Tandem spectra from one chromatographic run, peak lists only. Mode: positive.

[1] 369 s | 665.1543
mz_array = [108.083, 117.088, 157.123, 159.135, 175.131, 177.114, 233.178, 291.223, 311.298, 423.365, 661.356, 662.357, 663.361, 663.481]
intensity_array = [20, 93, 24, 19, 100, 25, 20, 18, 18, 26, 25, 36, 20, 37]

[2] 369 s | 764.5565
mz_array = [81.026, 101.093, 108.083, 115.072, 117.088, 137.104, 159.136, 166.128, 175.132, 176.136, 177.113, 204.149, 233.174, 262.192]
intensity_array = [28, 21, 40, 31, 96, 44, 78, 32, 100, 19, 21, 22, 88, 40]

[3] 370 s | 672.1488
mz_array = [101.094, 117.089, 137.107, 159.137, 166.126, 175.134, 186.122, 195.146, 195.803, 204.153, 217.179, 233.174, 265.189, 291.216]
intensity_array = [38, 100, 58, 37, 64, 49, 44, 54, 32, 29, 36, 43, 28, 57]

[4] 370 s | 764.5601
mz_array = [101.090, 108.082, 117.088, 133.082, 157.120, 159.134, 166.125, 175.131, 204.151, 207.145, 217.178, 233.173, 291.217, 762.550]
intensity_array = [31, 46, 89, 29, 27, 59, 47, 100, 41, 28, 46, 49, 35, 33]

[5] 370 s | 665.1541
mz_array = [99.078, 108.082, 117.087, 137.104, 157.122, 159.135, 166.129, 175.130, 233.173, 425.320, 661.355, 662.369, 663.362, 663.460]
intensity_array = [20, 24, 100, 49, 17, 26, 29, 69, 32, 16, 34, 20, 15, 29]

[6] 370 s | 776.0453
mz_array = [117.089, 159.140, 175.131, 186.122, 214.132, 233.175, 234.178, 244.167, 264.176, 389.243, 447.288, 771.626, 772.633, 773.640]
intensity_array = [9, 8, 16, 13, 9, 10, 8, 17, 11, 11, 8, 19, 100, 29]

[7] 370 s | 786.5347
mz_array = [117.087, 133.081, 159.136, 175.131, 233.175, 262.181, 365.129, 783.561, 783.603, 783.875, 784.200, 784.546, 785.001, 786.536]
intensity_array = [13, 9, 17, 12, 17, 8, 10, 15, 18, 16, 11, 13, 12, 100]

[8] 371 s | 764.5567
mz_array = [99.078, 101.093, 108.082, 115.070, 117.088, 137.107, 157.119, 159.137, 166.127, 175.133, 204.154, 217.180, 233.175, 291.217]
intensity_array = [38, 25, 36, 25, 100, 23, 33, 46, 41, 88, 33, 34, 60, 39]

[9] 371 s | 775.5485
mz_array = [117.089, 175.133, 186.122, 206.138, 207.144, 215.143, 244.164, 273.189, 302.208, 447.293, 505.339, 771.630, 772.634, 773.638]
intensity_array = [19, 19, 15, 11, 11, 12, 10, 33, 11, 12, 11, 100, 70, 27]

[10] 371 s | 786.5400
mz_array = [101.095, 159.136, 175.130, 186.126, 207.150, 217.183, 233.176, 365.135, 783.580, 784.064, 784.201, 784.556, 784.598, 786.539]
intensity_array = [8, 8, 8, 6, 6, 8, 6, 10, 5, 5, 5, 8, 6, 100]

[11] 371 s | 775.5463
mz_array = [117.088, 157.101, 159.136, 175.130, 186.124, 215.146, 233.172, 244.165, 273.190, 302.211, 331.226, 771.635, 772.635, 773.635]
intensity_array = [31, 23, 33, 23, 35, 41, 23, 31, 29, 25, 21, 100, 87, 26]

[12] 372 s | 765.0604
mz_array = [87.039, 101.092, 108.083, 115.072, 117.087, 137.104, 159.137, 166.126, 175.132, 204.154, 217.180, 233.175, 262.195, 291.217]
intensity_array = [14, 29, 43, 14, 66, 40, 15, 27, 100, 26, 16, 38, 33, 29]

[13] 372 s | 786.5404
mz_array = [101.095, 117.089, 159.136, 175.131, 217.178, 233.173, 265.194, 365.132, 783.596, 783.876, 784.075, 784.203, 784.588, 786.538]
intensity_array = [5, 10, 9, 6, 6, 5, 4, 4, 4, 4, 4, 5, 7, 100]

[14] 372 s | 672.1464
mz_array = [81.026, 87.040, 108.081, 117.089, 133.084, 137.105, 157.118, 166.125, 175.132, 195.141, 215.150, 233.172, 291.220, 505.330]
intensity_array = [30, 41, 40, 81, 23, 40, 27, 26, 100, 27, 46, 59, 30, 28]

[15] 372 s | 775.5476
mz_array = [117.089, 157.121, 175.130, 186.123, 215.145, 233.172, 244.165, 273.186, 302.205, 505.338, 771.635, 772.011, 772.634, 773.637]
intensity_array = [48, 29, 40, 45, 50, 28, 47, 50, 34, 33, 100, 25, 90, 35]

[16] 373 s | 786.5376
mz_array = [101.092, 117.089, 133.080, 159.140, 217.182, 233.173, 236.170, 365.136, 604.533, 783.539, 783.593, 783.871, 784.561, 786.540]
intensity_array = [6, 9, 3, 4, 4, 5, 3, 5, 4, 7, 7, 5, 6, 100]

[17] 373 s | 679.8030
mz_array = [117.087, 159.136, 175.130, 233.175, 248.164, 337.105, 338.112, 365.136, 366.140, 438.287, 438.791, 447.291, 603.443, 676.829]
intensity_array = [13, 9, 8, 8, 6, 41, 7, 100, 16, 7, 7, 8, 9, 8]

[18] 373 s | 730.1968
mz_array = [81.027, 108.083, 117.088, 137.103, 159.136, 175.131, 195.148, 217.175, 233.172, 647.473, 648.478, 727.263, 727.603, 728.611]
intensity_array = [9, 15, 21, 13, 16, 19, 12, 9, 13, 12, 9, 10, 100, 59]

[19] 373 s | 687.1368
mz_array = [101.094, 117.087, 159.137, 175.131, 233.173, 291.217, 603.440, 683.504, 683.578, 684.505, 684.546, 684.584, 685.432, 687.134]
intensity_array = [22, 35, 22, 21, 23, 16, 19, 25, 39, 20, 16, 21, 18, 100]

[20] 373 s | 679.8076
mz_array = [81.027, 115.071, 117.089, 159.135, 233.174, 337.106, 338.110, 365.136, 366.139, 367.137, 438.288, 467.308, 496.333, 603.441]
intensity_array = [10, 8, 11, 13, 11, 64, 13, 100, 15, 10, 20, 9, 10, 17]

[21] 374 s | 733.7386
mz_array = [81.027, 99.076, 101.092, 108.084, 115.072, 117.088, 137.104, 159.131, 166.123, 175.131, 233.173, 273.186, 291.215, 733.734]
intensity_array = [44, 48, 39, 56, 36, 100, 83, 37, 45, 71, 51, 36, 42, 37]

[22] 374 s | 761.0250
mz_array = [108.082, 115.070, 117.088, 137.103, 157.121, 159.135, 166.127, 175.133, 195.147, 204.155, 217.179, 233.175, 262.192, 291.220]
intensity_array = [52, 38, 98, 32, 45, 48, 57, 100, 28, 33, 36, 57, 40, 40]

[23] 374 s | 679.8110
mz_array = [81.025, 117.088, 159.136, 175.134, 233.176, 247.829, 267.175, 337.105, 338.109, 365.136, 366.139, 409.262, 438.288, 603.439]
intensity_array = [9, 22, 12, 9, 8, 7, 9, 46, 14, 100, 26, 8, 7, 8]

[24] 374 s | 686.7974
mz_array = [101.091, 117.090, 133.084, 159.137, 175.133, 217.177, 233.175, 236.170, 291.214, 603.441, 683.578, 684.508, 684.589, 686.806]
intensity_array = [13, 37, 17, 30, 21, 23, 30, 16, 14, 43, 82, 22, 55, 100]

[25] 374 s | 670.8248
mz_array = [108.082, 115.073, 117.088, 137.103, 159.136, 166.124, 175.133, 186.121, 215.149, 233.175, 291.223, 302.211, 563.371, 667.793]
intensity_array = [59, 57, 93, 55, 45, 31, 85, 44, 31, 100, 22, 25, 22, 26]

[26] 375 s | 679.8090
mz_array = [81.025, 117.088, 159.139, 175.128, 217.179, 233.174, 337.105, 338.108, 365.138, 366.139, 380.246, 438.285, 496.334, 603.446]
intensity_array = [9, 38, 9, 19, 10, 17, 56, 9, 100, 29, 9, 8, 8, 8]

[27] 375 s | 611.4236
mz_array = [89.056, 117.087, 133.084, 159.141, 175.129, 205.193, 214.157, 221.122, 423.361, 424.365, 425.360, 608.503, 609.512, 611.421]
intensity_array = [12, 19, 13, 17, 26, 13, 12, 12, 37, 14, 12, 11, 19, 100]

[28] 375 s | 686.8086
mz_array = [101.092, 108.081, 117.088, 133.082, 159.136, 175.132, 186.122, 233.175, 291.218, 603.449, 604.451, 683.584, 684.588, 686.798]
intensity_array = [21, 11, 29, 17, 31, 22, 11, 31, 12, 19, 11, 91, 43, 100]

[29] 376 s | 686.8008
mz_array = [99.076, 117.088, 118.089, 159.138, 160.139, 175.133, 217.177, 225.176, 233.173, 604.444, 683.499, 683.575, 684.585, 686.801]
intensity_array = [17, 35, 11, 30, 12, 29, 12, 12, 39, 12, 16, 79, 39, 100]

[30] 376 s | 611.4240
mz_array = [117.083, 175.131, 177.113, 199.126, 217.183, 233.178, 283.264, 311.302, 371.243, 423.355, 424.362, 425.368, 609.441, 611.422]
intensity_array = [8, 11, 6, 6, 6, 9, 5, 6, 6, 6, 6, 5, 6, 100]

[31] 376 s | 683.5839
mz_array = [101.095, 108.081, 117.088, 133.086, 159.135, 175.130, 186.121, 233.175, 337.103, 338.106, 365.133, 366.140, 603.450, 683.579]
intensity_array = [20, 18, 40, 17, 48, 33, 25, 28, 44, 24, 31, 42, 27, 100]

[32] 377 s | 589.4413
mz_array = [89.058, 99.074, 101.094, 115.110, 117.087, 173.152, 175.130, 233.171, 251.184, 327.342, 411.368, 558.014, 586.043, 587.389]
intensity_array = [37, 15, 13, 17, 100, 28, 50, 30, 13, 15, 13, 32, 36, 20]

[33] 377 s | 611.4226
mz_array = [99.076, 101.088, 103.069, 117.084, 133.082, 159.137, 175.131, 177.108, 233.175, 262.187, 309.033, 425.373, 609.428, 611.425]
intensity_array = [7, 5, 6, 8, 6, 12, 14, 10, 9, 5, 5, 7, 5, 100]

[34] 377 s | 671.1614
mz_array = [108.082, 117.088, 137.104, 157.121, 159.136, 166.126, 175.131, 177.116, 195.803, 224.167, 233.177, 244.161, 447.290, 505.341]
intensity_array = [38, 100, 33, 36, 66, 37, 68, 36, 34, 29, 71, 31, 42, 34]

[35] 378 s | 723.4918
mz_array = [101.092, 117.087, 159.137, 175.131, 217.179, 233.175, 439.206, 495.266, 551.332, 607.392, 608.390, 663.455, 664.457, 685.434]
intensity_array = [14, 43, 14, 41, 17, 23, 13, 14, 23, 28, 21, 100, 46, 18]

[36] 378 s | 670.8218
mz_array = [81.025, 99.077, 101.092, 108.084, 115.072, 117.088, 137.105, 157.120, 175.132, 186.123, 233.174, 447.293, 505.334, 621.416]
intensity_array = [28, 40, 39, 40, 55, 100, 68, 39, 70, 37, 60, 54, 26, 30]

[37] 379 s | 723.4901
mz_array = [99.078, 117.089, 159.137, 175.132, 233.174, 495.263, 551.329, 552.327, 607.393, 608.400, 663.452, 664.452, 665.453, 685.437]
intensity_array = [9, 29, 14, 21, 17, 22, 39, 10, 37, 17, 100, 38, 15, 26]

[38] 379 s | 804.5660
mz_array = [81.025, 115.071, 117.087, 159.133, 175.131, 185.114, 206.142, 207.145, 217.183, 233.177, 273.191, 331.211, 563.385, 801.540]
intensity_array = [27, 28, 100, 63, 62, 27, 28, 33, 54, 42, 27, 27, 26, 29]

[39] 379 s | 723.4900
mz_array = [108.083, 117.088, 175.134, 233.175, 439.204, 495.267, 551.329, 607.391, 608.395, 663.454, 664.460, 665.462, 685.434, 686.445]
intensity_array = [7, 15, 14, 11, 11, 21, 31, 41, 20, 100, 44, 12, 20, 8]

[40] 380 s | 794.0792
mz_array = [99.077, 101.093, 108.083, 115.072, 117.088, 137.106, 159.138, 175.131, 204.154, 233.173, 262.194, 291.216, 789.862, 790.193]
intensity_array = [30, 42, 37, 43, 44, 27, 44, 100, 62, 46, 29, 36, 33, 42]

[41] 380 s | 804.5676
mz_array = [81.027, 99.076, 101.090, 117.089, 159.137, 175.131, 177.112, 186.126, 217.178, 233.175, 244.167, 273.187, 505.334, 563.375]
intensity_array = [25, 32, 27, 100, 51, 76, 27, 50, 40, 43, 32, 35, 35, 30]

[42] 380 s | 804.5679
mz_array = [115.072, 117.089, 159.135, 175.133, 215.150, 217.178, 233.175, 244.168, 273.185, 389.254, 505.338, 563.379, 621.422, 737.496]
intensity_array = [36, 100, 60, 51, 42, 32, 43, 33, 30, 37, 45, 30, 35, 34]

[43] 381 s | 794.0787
mz_array = [99.077, 101.094, 108.083, 115.072, 117.088, 137.105, 159.137, 166.125, 175.131, 204.154, 217.178, 233.174, 262.195, 291.218]
intensity_array = [34, 21, 26, 21, 43, 32, 33, 19, 100, 27, 28, 85, 33, 56]

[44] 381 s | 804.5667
mz_array = [99.078, 117.088, 159.137, 175.133, 186.122, 215.142, 233.176, 236.168, 244.165, 273.188, 302.209, 447.297, 563.379, 679.456]
intensity_array = [33, 100, 48, 66, 67, 37, 52, 38, 33, 49, 45, 36, 33, 37]

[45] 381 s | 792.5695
mz_array = [101.092, 108.082, 115.072, 117.088, 137.105, 157.122, 159.137, 166.126, 175.132, 204.155, 233.175, 262.196, 291.218, 789.867]
intensity_array = [34, 49, 45, 78, 24, 29, 41, 27, 100, 34, 75, 37, 45, 30]

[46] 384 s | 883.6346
mz_array = [159.135, 160.141, 207.146, 217.105, 217.177, 219.110, 236.166, 265.192, 275.221, 302.202, 410.295, 844.040, 881.115, 881.587]
intensity_array = [37, 6, 15, 100, 17, 8, 9, 15, 9, 8, 7, 11, 7, 6]

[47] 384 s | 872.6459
mz_array = [81.029, 101.091, 115.072, 117.090, 159.137, 175.132, 185.112, 196.159, 204.157, 207.126, 217.178, 236.170, 291.218, 868.741]
intensity_array = [19, 55, 22, 48, 93, 48, 21, 20, 25, 23, 100, 36, 36, 21]

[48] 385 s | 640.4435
mz_array = [99.075, 115.072, 117.086, 166.092, 204.152, 217.184, 223.110, 226.175, 291.224, 337.105, 622.543, 637.460, 637.545, 640.446]
intensity_array = [8, 8, 8, 11, 11, 9, 8, 11, 8, 15, 8, 8, 9, 100]

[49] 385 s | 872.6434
mz_array = [87.076, 101.093, 117.088, 157.119, 159.136, 175.133, 176.138, 217.103, 217.179, 218.185, 233.173, 275.216, 349.268, 833.030]
intensity_array = [21, 51, 71, 18, 100, 36, 24, 18, 69, 17, 33, 20, 18, 34]

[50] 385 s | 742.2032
mz_array = [117.088, 149.044, 159.137, 175.134, 233.174, 239.095, 299.062, 300.062, 355.073, 359.031, 415.036, 429.090, 503.109, 504.112]
intensity_array = [46, 24, 21, 24, 22, 33, 100, 21, 26, 32, 30, 21, 37, 28]

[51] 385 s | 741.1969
mz_array = [99.077, 117.087, 159.136, 175.131, 217.182, 233.175, 239.095, 299.062, 300.062, 359.028, 429.088, 430.086, 503.109, 504.111]
intensity_array = [21, 70, 26, 58, 24, 35, 30, 100, 50, 43, 53, 29, 62, 31]

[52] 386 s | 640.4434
mz_array = [89.057, 117.088, 133.083, 139.106, 175.131, 291.214, 325.194, 350.855, 424.392, 580.057, 637.413, 637.448, 637.523, 640.441]
intensity_array = [7, 11, 5, 6, 11, 4, 5, 4, 4, 5, 5, 5, 10, 100]

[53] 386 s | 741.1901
mz_array = [99.076, 101.093, 117.087, 159.136, 175.132, 217.176, 225.038, 233.172, 262.250, 299.064, 355.075, 415.036, 429.085, 562.523]
intensity_array = [29, 35, 100, 33, 45, 19, 20, 36, 43, 82, 28, 31, 29, 42]

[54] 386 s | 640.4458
mz_array = [103.071, 117.091, 133.086, 175.135, 179.115, 214.153, 217.181, 233.173, 325.195, 637.420, 637.952, 638.470, 638.604, 640.445]
intensity_array = [6, 19, 6, 11, 6, 8, 8, 12, 10, 6, 6, 11, 7, 100]

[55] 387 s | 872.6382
mz_array = [87.075, 101.093, 117.087, 159.137, 160.138, 167.130, 175.133, 217.181, 218.185, 233.178, 254.200, 265.186, 291.216, 349.264]
intensity_array = [13, 31, 100, 63, 15, 13, 61, 36, 16, 17, 17, 14, 13, 24]

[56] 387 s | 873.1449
mz_array = [101.093, 115.072, 117.088, 159.136, 160.141, 175.132, 206.138, 217.179, 225.174, 233.173, 236.171, 265.189, 275.217, 291.209]
intensity_array = [14, 13, 81, 100, 26, 58, 14, 59, 20, 29, 14, 26, 13, 19]

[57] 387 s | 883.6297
mz_array = [87.075, 101.091, 133.085, 159.136, 175.133, 178.130, 207.147, 217.107, 217.178, 236.169, 265.185, 294.204, 880.580, 881.077]
intensity_array = [35, 42, 20, 74, 32, 23, 50, 86, 100, 64, 29, 32, 21, 20]

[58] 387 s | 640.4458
mz_array = [89.057, 101.095, 117.086, 133.083, 175.131, 217.184, 233.170, 249.102, 299.262, 325.202, 337.099, 338.102, 637.500, 640.446]
intensity_array = [19, 19, 16, 13, 19, 13, 24, 13, 13, 21, 14, 16, 14, 100]

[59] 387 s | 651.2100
mz_array = [117.089, 133.083, 138.114, 161.117, 175.131, 217.176, 337.105, 338.110, 339.112, 649.516]
intensity_array = [12, 4, 4, 3, 10, 6, 100, 23, 3, 4]

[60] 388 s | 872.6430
mz_array = [87.077, 101.094, 117.086, 159.136, 160.138, 162.119, 175.132, 176.130, 217.180, 218.187, 233.172, 291.217, 349.256, 868.247]
intensity_array = [15, 56, 38, 94, 18, 12, 82, 13, 100, 17, 37, 46, 28, 20]

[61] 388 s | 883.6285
mz_array = [101.091, 117.087, 159.138, 160.139, 175.133, 178.125, 207.143, 217.105, 217.177, 218.186, 233.175, 236.167, 265.190, 323.238]
intensity_array = [21, 19, 100, 28, 25, 25, 28, 58, 42, 21, 30, 23, 16, 23]

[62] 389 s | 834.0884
mz_array = [99.076, 101.094, 117.088, 159.137, 175.132, 217.181, 233.172, 244.166, 273.184, 291.220, 505.326, 830.671, 831.621, 831.661]
intensity_array = [33, 33, 44, 46, 63, 40, 49, 47, 48, 41, 45, 100, 70, 53]

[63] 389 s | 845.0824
mz_array = [117.088, 159.136, 175.130, 178.128, 204.153, 217.179, 244.167, 841.587, 841.913, 842.221, 842.580, 842.630, 843.560, 845.082]
intensity_array = [25, 11, 17, 9, 10, 25, 9, 12, 21, 9, 10, 9, 28, 100]

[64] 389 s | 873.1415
mz_array = [103.071, 117.088, 159.136, 160.140, 175.133, 176.132, 196.157, 217.180, 233.173, 254.196, 291.216, 349.261, 407.305, 871.629]
intensity_array = [11, 31, 100, 11, 48, 15, 20, 48, 19, 11, 23, 9, 17, 11]

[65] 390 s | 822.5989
mz_array = [87.040, 99.078, 108.083, 115.071, 117.088, 137.104, 159.133, 175.131, 204.153, 217.176, 233.174, 262.195, 291.216, 349.258]
intensity_array = [25, 30, 36, 36, 92, 23, 23, 100, 38, 19, 98, 34, 45, 32]

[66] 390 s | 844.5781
mz_array = [99.075, 101.093, 117.090, 133.084, 159.136, 175.135, 217.181, 233.177, 309.281, 841.577, 842.109, 842.250, 842.585, 844.583]
intensity_array = [5, 10, 13, 5, 18, 7, 10, 6, 5, 9, 7, 7, 14, 100]

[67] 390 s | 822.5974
mz_array = [87.041, 99.077, 101.091, 115.071, 117.088, 137.105, 159.135, 166.127, 175.131, 204.153, 233.175, 262.197, 291.218, 349.254]
intensity_array = [24, 21, 25, 37, 91, 23, 27, 29, 100, 25, 67, 23, 30, 22]

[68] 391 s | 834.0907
mz_array = [101.093, 115.071, 117.088, 159.132, 175.131, 186.123, 233.175, 244.164, 273.188, 291.218, 302.206, 447.292, 830.679, 831.673]
intensity_array = [32, 40, 66, 45, 100, 47, 52, 59, 62, 36, 33, 49, 78, 45]

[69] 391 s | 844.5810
mz_array = [101.094, 108.080, 117.088, 159.139, 175.137, 233.178, 841.653, 841.913, 842.104, 842.243, 842.587, 842.911, 843.054, 844.584]
intensity_array = [14, 7, 11, 6, 8, 7, 6, 16, 10, 11, 11, 6, 6, 100]

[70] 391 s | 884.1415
mz_array = [87.076, 101.092, 103.072, 117.088, 159.136, 178.129, 207.142, 217.179, 236.167, 265.195, 294.207, 323.232, 882.261, 882.581]
intensity_array = [23, 56, 20, 33, 100, 31, 20, 91, 50, 23, 25, 20, 25, 27]

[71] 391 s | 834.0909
mz_array = [99.078, 101.093, 117.088, 159.137, 175.130, 215.145, 244.166, 273.186, 302.210, 331.230, 389.258, 447.293, 621.424, 830.678]
intensity_array = [46, 37, 100, 75, 53, 74, 70, 49, 49, 53, 45, 52, 45, 98]

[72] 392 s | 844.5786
mz_array = [101.093, 117.089, 157.126, 217.181, 233.169, 291.211, 834.099, 841.576, 841.917, 842.090, 842.244, 842.603, 842.919, 844.579]
intensity_array = [4, 4, 3, 7, 4, 5, 5, 6, 8, 7, 6, 15, 4, 100]

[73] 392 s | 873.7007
mz_array = [87.076, 101.092, 103.074, 117.088, 159.135, 175.131, 176.136, 179.113, 217.179, 219.157, 233.173, 244.165, 291.213, 873.698]
intensity_array = [5, 13, 6, 17, 35, 16, 6, 5, 26, 5, 16, 7, 5, 100]

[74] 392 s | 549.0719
mz_array = [87.041, 101.090, 108.084, 117.088, 157.119, 175.129, 233.173, 237.203, 240.976, 299.341, 337.108, 399.350, 430.938, 545.336]
intensity_array = [18, 17, 30, 100, 19, 56, 27, 17, 17, 19, 21, 17, 18, 17]

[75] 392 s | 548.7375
mz_array = [87.041, 99.077, 108.083, 117.087, 137.103, 157.120, 166.128, 175.129, 225.179, 233.177, 262.199, 298.352, 337.106, 545.377]
intensity_array = [21, 10, 100, 62, 24, 22, 15, 28, 9, 33, 12, 12, 13, 10]

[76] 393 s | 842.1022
mz_array = [81.030, 101.092, 117.086, 133.084, 137.105, 159.137, 175.132, 233.174, 291.216, 737.497, 838.212, 838.561, 839.654, 842.102]
intensity_array = [34, 60, 76, 37, 35, 74, 60, 53, 34, 36, 31, 51, 100, 51]

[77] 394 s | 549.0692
mz_array = [87.040, 108.082, 115.073, 117.088, 137.106, 157.120, 166.127, 175.131, 233.174, 291.214, 298.345, 494.010, 534.464, 534.502]
intensity_array = [27, 100, 24, 77, 31, 12, 17, 47, 13, 24, 19, 19, 12, 13]

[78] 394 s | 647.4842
mz_array = [99.076, 101.093, 108.082, 115.072, 117.089, 159.137, 173.154, 175.131, 217.181, 233.169, 291.217, 337.104, 338.113, 407.301]
intensity_array = [4, 11, 5, 4, 16, 4, 7, 21, 10, 10, 8, 100, 13, 4]

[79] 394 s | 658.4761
mz_array = [81.025, 89.053, 101.091, 103.072, 115.072, 117.088, 159.135, 167.133, 175.131, 177.108, 214.153, 217.180, 330.239, 655.520]
intensity_array = [16, 18, 15, 30, 29, 100, 50, 14, 37, 23, 23, 37, 13, 16]

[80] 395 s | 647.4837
mz_array = [89.057, 101.095, 117.087, 133.084, 146.115, 159.137, 173.153, 175.131, 217.111, 217.174, 233.175, 291.224, 337.105, 338.106]
intensity_array = [5, 5, 22, 7, 6, 9, 15, 14, 5, 7, 7, 5, 100, 5]

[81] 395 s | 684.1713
mz_array = [87.043, 99.076, 101.093, 108.082, 115.071, 117.088, 137.106, 159.138, 175.132, 195.152, 217.175, 233.176, 291.220, 367.145]
intensity_array = [21, 36, 31, 53, 42, 100, 19, 35, 68, 25, 18, 49, 31, 52]

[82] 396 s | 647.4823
mz_array = [101.091, 115.109, 117.086, 167.134, 173.155, 175.092, 175.131, 178.123, 233.175, 261.841, 291.205, 337.105, 338.108, 647.484]
intensity_array = [8, 14, 25, 4, 11, 4, 21, 4, 16, 4, 4, 100, 9, 3]

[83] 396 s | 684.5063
mz_array = [101.092, 108.082, 115.074, 117.087, 133.084, 137.105, 159.135, 166.126, 175.131, 204.154, 233.171, 234.180, 365.152, 425.311]
intensity_array = [33, 32, 20, 90, 39, 38, 29, 39, 100, 29, 42, 26, 20, 27]

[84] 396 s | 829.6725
mz_array = [99.078, 101.092, 115.072, 117.088, 157.119, 175.130, 186.124, 233.169, 235.159, 302.210, 447.300, 505.339, 737.493, 829.672]
intensity_array = [7, 6, 6, 18, 9, 19, 7, 8, 6, 8, 8, 6, 6, 100]

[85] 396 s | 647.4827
mz_array = [81.027, 115.110, 117.088, 133.084, 159.137, 173.154, 174.142, 175.133, 217.180, 221.142, 233.176, 337.103, 338.106, 645.420]
intensity_array = [5, 16, 37, 5, 11, 4, 6, 15, 6, 5, 7, 100, 6, 8]

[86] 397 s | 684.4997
mz_array = [89.056, 99.076, 101.091, 108.084, 117.087, 124.080, 137.106, 159.138, 175.132, 204.153, 207.148, 233.171, 291.224, 367.137]
intensity_array = [24, 25, 22, 73, 100, 23, 45, 38, 59, 25, 27, 34, 29, 29]

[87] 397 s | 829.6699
mz_array = [101.093, 115.070, 117.088, 159.134, 175.133, 186.122, 217.180, 233.178, 244.166, 273.181, 447.297, 563.372, 679.431, 829.675]
intensity_array = [8, 5, 22, 12, 13, 12, 9, 13, 11, 5, 5, 7, 6, 100]

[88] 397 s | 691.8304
mz_array = [108.083, 117.087, 137.106, 166.128, 175.129, 195.147, 195.800, 215.148, 224.167, 233.173, 273.199, 291.216, 621.411, 688.633]
intensity_array = [31, 100, 38, 25, 62, 29, 27, 21, 22, 68, 21, 32, 22, 21]

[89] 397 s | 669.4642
mz_array = [101.091, 108.080, 115.071, 117.089, 159.138, 175.133, 207.148, 233.172, 365.140, 371.241, 666.536, 667.496, 667.545, 669.469]
intensity_array = [16, 16, 11, 38, 22, 23, 11, 28, 12, 12, 12, 11, 28, 100]

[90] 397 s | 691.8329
mz_array = [81.026, 99.074, 101.093, 108.083, 115.072, 117.087, 137.104, 159.136, 166.125, 175.133, 195.148, 217.180, 233.176, 688.838]
intensity_array = [37, 34, 54, 100, 42, 98, 80, 46, 74, 77, 43, 50, 68, 41]

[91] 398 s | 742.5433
mz_array = [99.077, 101.090, 115.072, 117.089, 133.086, 137.106, 159.135, 175.132, 186.122, 207.148, 217.180, 233.173, 265.196, 349.252]
intensity_array = [35, 23, 33, 91, 31, 21, 34, 100, 21, 37, 37, 32, 23, 26]

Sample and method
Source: Homo sapiens
Mass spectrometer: maXis
Study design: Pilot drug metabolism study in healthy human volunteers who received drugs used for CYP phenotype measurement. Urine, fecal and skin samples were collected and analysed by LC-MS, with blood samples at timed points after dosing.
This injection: clinical group: healthy; material: skin
Project: DrugMetabolism
